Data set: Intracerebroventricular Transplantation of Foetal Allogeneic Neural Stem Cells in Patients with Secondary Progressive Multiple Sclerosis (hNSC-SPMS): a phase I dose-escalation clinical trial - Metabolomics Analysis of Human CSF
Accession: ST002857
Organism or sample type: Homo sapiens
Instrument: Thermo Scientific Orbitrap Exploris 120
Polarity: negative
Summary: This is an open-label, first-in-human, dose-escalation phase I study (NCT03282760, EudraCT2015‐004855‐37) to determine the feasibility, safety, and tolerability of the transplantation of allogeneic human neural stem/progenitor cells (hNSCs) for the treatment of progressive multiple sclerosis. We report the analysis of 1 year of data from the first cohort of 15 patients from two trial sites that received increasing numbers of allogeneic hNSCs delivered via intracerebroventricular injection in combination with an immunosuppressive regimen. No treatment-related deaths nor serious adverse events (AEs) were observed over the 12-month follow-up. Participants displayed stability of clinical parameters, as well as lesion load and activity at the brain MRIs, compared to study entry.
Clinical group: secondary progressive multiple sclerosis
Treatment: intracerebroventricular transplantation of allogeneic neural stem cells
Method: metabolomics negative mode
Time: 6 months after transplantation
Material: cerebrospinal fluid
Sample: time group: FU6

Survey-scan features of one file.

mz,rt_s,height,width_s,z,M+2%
600.1978,37,9.3e4,5,-,-
721.1464,37,8.8e4,3,-,-
180.9024,37,8.6e4,2,-,-
144.0302,37,8.2e4,2,-,-
840.6690,37,7.3e4,2,-,-
255.0720,37,6.6e4,2,-,-
164.8378,38,1.0e6,2,-,-
274.1045,38,6.2e5,3,1,-
333.0594,38,5.0e5,3,-,-
241.0119,38,4.7e5,3,-,-
88.9880,38,4.6e5,2,-,-
558.1675,38,4.0e5,3,-,-
196.0545,38,3.6e5,2,-,-
231.0987,38,3.2e5,3,-,-
195.8109,38,2.6e5,3,-,-
167.0447,38,2.5e5,3,-,-
286.9088,38,2.2e5,4,-,-
225.0616,38,2.2e5,3,-,-
355.0882,38,2.0e5,2,-,-
500.0896,38,2.0e5,4,-,-
344.0753,38,1.8e5,3,-,-
93.0207,38,1.7e5,9,-,-
72.9931,38,1.5e5,2,-,-
694.0015,38,1.4e5,2,-,-
98.9669,38,1.4e5,3,-,-
875.3378,38,1.4e5,2,-,-
264.9056,38,1.3e5,4,-,-
85.0044,38,1.3e5,22,-,-
261.0286,38,1.2e5,3,-,-
180.9005,38,1.2e5,4,-,-
432.0915,38,9.3e4,3,-,-
355.9842,38,9.1e4,2,-,-
575.1060,38,8.4e4,3,-,-
517.3239,38,8.3e4,2,-,-
267.0722,38,8.1e5,3,-,-
193.0353,38,4.5e5,3,-,-
836.6742,38,2.1e5,2,3,-
290.0882,38,2.0e5,4,-,-
279.5665,38,1.4e5,3,-,-
99.0088,38,1.4e5,3,-,-
